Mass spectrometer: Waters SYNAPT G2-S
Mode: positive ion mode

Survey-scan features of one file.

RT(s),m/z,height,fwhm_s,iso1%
27,782.139,7.4e2,28,-
34,663.444,9.6e2,5,-
37,271.057,3.2e3,5,-
39,285.072,8.3e2,3,-
43,187.121,4.9e3,3,-
44,351.014,9.1e2,5,17
45,279.092,7.2e2,14,-
58,321.127,1.6e3,3,-
58,305.154,8.4e2,4,-
58,277.102,7.3e2,5,-
59,365.153,1.8e3,4,11
59,409.177,1.4e3,4,-
62,285.331,7.4e2,32,-
64,139.913,9.8e2,6,-
67,153.064,2.6e3,4,-
68,136.038,4.6e3,3,-
68,836.222,7.1e2,11,-
75,112.894,9.5e2,55,-
76,836.229,8.3e2,18,-
78,167.090,8.6e2,4,-
84,176.874,1.2e3,12,-
84,281.086,1.1e3,9,-
85,779.141,4.8e3,7,-
85,780.142,3.9e3,7,80
85,423.193,1.4e3,7,-
85,439.167,1.2e3,24,-
85,159.018,8.7e2,4,-
86,705.123,3.2e3,20,65
86,159.006,1.6e3,7,-
86,837.183,6.8e2,9,51
88,281.047,8.1e2,5,-
91,762.215,7.2e2,7,-
96,836.228,8.5e2,15,-
99,285.331,8.9e2,28,-
101,686.192,4.1e3,116,-
102,160.899,7.6e2,21,-
104,256.960,7.7e2,6,-
105,140.000,7.1e2,30,-
106,284.328,3.6e3,231,-
108,139.048,5.9e3,4,-
109,706.121,1.1e3,15,-
111,116.105,7.6e2,4,-
112,177.100,5.5e3,5,19
115,149.105,3.1e3,5,12
115,150.053,7.6e2,4,-
119,268.102,7.2e2,4,-
120,114.065,9.9e3,4,-
120,152.020,2.2e3,5,-
123,707.128,9.2e2,5,-
131,166.070,1.9e3,5,-
132,799.238,1.9e3,80,-
132,800.238,1.7e3,78,68
135,299.949,1.2e3,4,-
136,268.031,6.9e2,5,-
137,284.005,9.3e2,4,-
137,269.300,8.4e2,72,-
137,516.535,7.1e2,40,-
138,688.191,8.7e2,32,-
140,780.148,9.7e2,9,-
140,326.374,9.5e2,128,-
141,250.021,1.2e3,4,-
141,234.048,8.1e2,4,-
144,230.245,8.2e2,31,-
145,266.016,2.1e3,6,-
145,802.237,7.7e2,44,-
146,250.042,1.6e3,5,-
146,131.047,1.1e3,5,-
150,836.235,7.1e2,8,-
153,165.100,7.1e2,5,-
153,269.990,6.8e2,4,-
158,801.238,1.1e3,19,-
158,230.074,7.6e2,4,-
159,246.048,1.2e3,4,-
159,262.021,1.0e3,4,-
161,234.960,2.1e3,6,-
161,218.987,2.0e3,6,-
161,203.013,1.4e3,5,-
161,706.122,1.3e3,9,-
161,257.027,1.2e3,5,-
161,197.005,9.3e2,5,-
165,224.027,3.1e3,4,8
165,240.001,2.6e3,4,-
165,255.974,2.5e3,4,-
165,457.012,1.6e3,4,-
165,441.038,1.5e3,4,-
165,118.063,7.0e2,4,-
165,218.010,6.6e2,4,-
173,377.142,6.9e2,5,-
175,130.064,9.5e2,4,-
176,780.144,7.7e2,10,-
178,138.053,4.5e3,5,6
180,160.131,7.5e2,5,-
181,781.142,7.4e2,16,61
185,758.211,1.0e4,9,78
185,832.230,6.2e3,12,-
185,833.230,5.7e3,8,71
189,799.238,1.6e3,23,-
191,423.192,7.2e2,12,-
192,705.122,7.9e2,43,-
193,779.140,1.2e3,20,-
